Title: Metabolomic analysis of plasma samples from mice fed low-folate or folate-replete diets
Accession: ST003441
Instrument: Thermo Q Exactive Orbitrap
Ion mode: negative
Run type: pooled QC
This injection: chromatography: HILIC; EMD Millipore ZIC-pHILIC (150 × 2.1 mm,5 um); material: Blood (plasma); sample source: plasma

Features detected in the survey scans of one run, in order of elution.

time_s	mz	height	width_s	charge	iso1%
601	214.069	1.0e5	13	-	-
601	254.061	8.2e4	12	-	-
601	302.035	7.7e4	12	-	-
601	155.035	6.0e4	13	-	-
601	342.140	4.6e4	13	-	-
601	363.133	4.4e4	13	-	-
601	268.050	4.3e4	14	-	-
601	379.122	4.0e4	6	-	-
601	239.116	3.8e4	6	-	-
601	328.059	3.7e4	20	-	-
602	187.025	8.9e4	9	-	-
602	357.140	4.8e4	6	-	-
602	329.108	4.2e4	5	-	-
602	111.045	4.2e4	26	-	-
602	186.041	3.9e4	17	-	-
602	174.047	3.7e4	7	-	-
603	267.072	9.0e4	15	-	-
603	334.119	8.9e4	8	-	-
603	242.997	8.2e4	12	-	-
603	334.107	4.5e4	7	-	-
604	245.013	4.5e5	15	1	13
604	182.044	1.5e5	8	-	-
604	136.044	1.1e5	6	-	-
604	356.100	4.2e4	6	-	-
604	200.042	4.0e4	8	-	-
605	115.040	4.6e5	13	1	6
605	92.048	3.1e5	9	-	-
605	119.017	1.7e5	9	-	-
605	115.004	1.0e5	18	-	-
605	119.030	9.3e4	9	-	-
605	177.021	8.0e4	9	-	-
605	194.005	4.0e4	7	-	-
605	320.092	3.6e4	5	-	-
606	136.038	3.1e5	12	-	-
606	142.051	1.9e5	15	-	-
606	297.071	1.3e5	7	-	-
606	154.012	1.3e5	9	-	-
606	292.062	1.0e5	15	-	-
606	133.027	9.6e4	12	-	-
606	199.016	8.5e4	9	-	-
